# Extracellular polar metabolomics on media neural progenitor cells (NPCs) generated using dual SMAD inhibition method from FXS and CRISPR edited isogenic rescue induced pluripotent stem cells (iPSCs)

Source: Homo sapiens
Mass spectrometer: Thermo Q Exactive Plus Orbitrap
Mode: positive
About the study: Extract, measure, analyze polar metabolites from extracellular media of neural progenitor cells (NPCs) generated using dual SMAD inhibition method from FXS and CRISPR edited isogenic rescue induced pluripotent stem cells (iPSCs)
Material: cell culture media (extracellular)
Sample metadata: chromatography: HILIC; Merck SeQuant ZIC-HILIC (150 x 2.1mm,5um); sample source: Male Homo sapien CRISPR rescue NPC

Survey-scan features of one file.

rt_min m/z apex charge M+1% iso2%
8.00 177.051 1.1e5 - - -
8.00 138.055 1.0e5 - - -
8.00 141.071 1.0e5 - - -
8.00 308.091 9.8e4 - - -
8.02 143.019 4.6e5 - - -
8.02 184.045 4.6e5 - - -
8.02 239.032 4.0e5 - - -
8.02 207.567 2.8e5 - - -
8.02 192.055 2.7e5 - - -
8.02 225.144 2.7e5 - - -
8.02 102.034 1.7e5 - - -
8.02 136.048 1.7e5 - - -
8.02 263.061 1.7e5 - - -
8.02 152.082 1.6e5 - - -
8.02 253.023 1.4e5 - - -
8.02 212.568 1.4e5 - - -
8.02 106.099 1.1e5 - - -
8.02 142.035 1.0e5 - - -
8.05 232.040 1.3e5 - - -
8.07 349.109 5.1e5 - - -
8.07 183.047 4.8e5 - - -
8.07 149.071 4.2e5 - - -
8.07 198.097 3.1e5 - - -
8.07 365.086 2.5e5 - - -
8.07 127.039 2.1e5 - - -
8.07 97.029 1.9e5 - - -
8.07 183.079 1.5e5 - - -
8.07 229.067 1.4e5 - - -
8.07 91.054 1.3e5 - - -
8.09 189.087 2.7e5 - - -
8.09 445.164 2.5e5 - - -
8.09 175.119 2.2e5 - - -
8.09 132.149 2.2e5 - - -
8.09 300.155 2.1e5 - - -
8.09 193.155 1.9e5 - - -
8.09 250.176 1.7e5 - - -
8.09 385.174 1.5e5 - - -
8.09 203.223 1.3e5 - - -
8.09 112.112 1.2e5 - - -
8.09 142.050 1.0e5 - - -
8.12 265.139 2.5e5 - - -
8.12 499.130 2.4e5 - - -
8.12 268.186 2.4e5 - - -
8.12 142.134 2.1e5 - - -
8.12 199.108 1.9e5 - - -
8.12 184.144 1.6e5 - - -
8.12 133.076 1.4e5 - - -
8.12 238.176 1.3e5 - - -
8.14 225.087 3.9e5 - - -
8.14 264.191 3.7e5 - - -
8.14 172.060 2.0e5 - - -
8.14 118.134 1.7e5 - - -
8.14 402.127 1.6e5 - - -
8.16 147.133 4.8e5 - - -
8.16 483.152 2.2e5 - - -
8.16 231.153 1.4e5 - - -
8.16 252.191 1.3e5 - - -
8.19 477.161 3.7e5 - - -
8.19 185.092 3.6e5 - - -
8.19 253.165 3.4e5 - - -
8.19 254.149 3.4e5 - - -
8.19 252.134 3.2e5 - - -
8.19 294.202 2.9e5 - - -
8.19 273.108 2.7e5 - - -
8.19 257.113 2.4e5 - - -
8.19 208.144 2.4e5 - - -
8.19 226.118 2.2e5 - - -
8.19 123.092 2.2e5 - - -
8.19 254.102 2.0e5 - - -
8.19 347.084 1.9e5 - - -
8.19 357.107 1.7e5 - - -
8.19 339.166 1.5e5 - - -
8.21 229.118 4.3e5 - - -
8.21 181.097 4.3e5 - - -
8.21 358.163 4.0e5 - - -
8.21 358.218 3.3e5 - - -
8.21 295.176 3.1e5 - - -
8.21 485.153 3.0e5 - - -
8.21 112.076 2.9e5 - - -
8.21 83.050 2.9e5 - - -
8.21 215.102 2.6e5 - - -
8.21 156.113 2.6e5 - - -
8.21 651.203 2.5e5 - - -
8.21 240.134 2.5e5 - - -
8.21 277.165 2.3e5 - - -
8.21 220.144 2.2e5 - - -
8.21 85.052 1.9e5 - - -
8.21 353.074 1.8e5 - - -
8.21 228.134 1.8e5 - - -
8.21 463.172 1.7e5 - - -
8.21 164.070 9.9e4 - - -
8.23 82.066 3.1e5 - - -
8.23 505.147 3.0e5 - - -
8.23 126.022 3.0e5 - - -
8.23 95.013 2.8e5 - - -
8.23 81.034 2.6e5 - - -
8.23 132.065 1.8e5 - - -
8.23 105.045 1.6e5 - - -
8.23 108.045 1.5e5 - - -
8.23 222.112 1.3e5 - - -
8.26 147.018 4.9e5 - - -
8.26 85.042 4.6e5 - - -
8.26 461.183 4.5e5 - - -
8.26 130.034 4.3e5 - - -
8.26 317.103 4.0e5 - - -
8.26 146.092 3.5e5 - - -
8.26 664.115 2.6e5 - - -
8.26 226.049 2.1e5 - - -
8.26 129.055 2.1e5 - - -
8.26 170.055 1.8e5 - - -
8.26 94.065 1.6e5 - - -
8.28 147.094 4.8e5 - - -
8.28 140.070 4.6e5 - - -
8.28 111.044 4.5e5 - - -
8.28 147.088 4.4e5 - - -
8.28 293.145 2.8e5 - - -
8.28 127.039 2.2e5 - - -
8.28 315.127 2.0e5 - - -
8.28 206.024 1.9e5 - - -
8.28 313.187 1.8e5 - - -
8.28 338.098 1.7e5 - - -
8.28 182.092 1.5e5 - - -
8.30 191.186 3.3e5 - - -
8.30 196.144 2.8e5 - - -
8.30 184.108 1.6e5 - - -
8.30 279.181 1.0e5 - - -
8.33 116.034 3.0e5 - - -
8.33 166.086 1.4e5 - - -
8.33 134.081 1.3e5 - - -
8.35 225.053 3.1e5 - - -
8.35 84.042 2.2e5 - - -
8.35 160.181 1.6e5 - - -
8.35 145.050 1.4e5 - - -
8.35 157.061 1.0e5 - - -
8.38 381.079 4.9e5 - - -
8.38 88.112 4.3e5 - - -
8.38 301.099 2.4e5 - - -
8.38 360.150 1.9e5 - - -
8.38 316.190 1.8e5 - - -
8.38 511.161 1.3e5 - - -
8.38 231.181 1.1e5 - - -
8.38 131.162 1.1e5 - - -
8.38 281.190 1.1e5 - - -
8.38 213.087 1.1e5 - - -
8.40 155.043 3.4e5 - - -
8.40 167.081 2.8e5 - - -
8.40 225.087 2.4e5 - - -
8.40 227.102 1.2e5 - - -
8.40 210.112 1.0e5 - - -
8.40 235.107 9.6e4 - - -
8.40 282.202 9.1e4 - - -
8.40 320.160 8.7e4 - - -
8.40 181.133 7.4e4 - - -
8.42 142.097 2.7e5 - - -
8.42 124.041 2.5e5 - - -
8.42 195.076 2.4e5 - - -
8.42 237.123 2.0e5 - - -
8.42 209.092 2.0e5 - - -
8.42 219.076 1.9e5 - - -
8.42 183.076 1.7e5 - - -
8.42 222.076 1.7e5 - - -
8.42 202.097 1.5e5 - - -
8.42 206.129 1.3e5 - - -
8.42 248.139 1.3e5 - - -
8.42 323.081 1.3e5 - - -
8.42 239.160 1.3e5 - - -
8.42 176.071 1.0e5 - - -
8.42 213.142 8.0e4 - - -
8.45 177.025 2.0e5 - - -
8.45 150.077 1.4e5 - - -
8.45 322.139 1.0e5 - - -
8.45 253.118 6.9e4 - - -
8.47 238.071 2.1e5 - - -
8.47 256.081 1.4e5 - - -
8.47 212.118 1.0e5 - - -
8.47 209.038 8.5e4 - - -
8.47 267.097 8.5e4 - - -
8.47 161.071 8.5e4 - - -
8.49 178.133 3.8e5 - - -
8.49 210.124 3.8e5 - - -
8.49 137.071 2.2e5 - - -
8.49 73.077 2.1e5 - - -
8.49 222.123 2.0e5 - - -
8.49 175.086 2.0e5 - - -
8.49 163.086 2.0e5 - - -
8.49 197.092 1.7e5 - - -
8.49 219.113 1.7e5 - - -
8.49 191.081 1.7e5 - - -
8.49 236.091 1.6e5 - - -
8.49 166.134 1.4e5 - - -
8.49 179.081 1.4e5 - - -
8.49 118.082 1.4e5 - - -
8.49 221.092 1.2e5 - - -
8.49 214.155 1.2e5 - - -
8.49 112.112 1.2e5 - - -
8.49 208.108 1.2e5 - - -
8.49 138.055 1.1e5 - - -
8.49 218.081 1.1e5 - - -
8.49 218.092 9.1e4 - - -
8.49 201.102 8.2e4 - - -
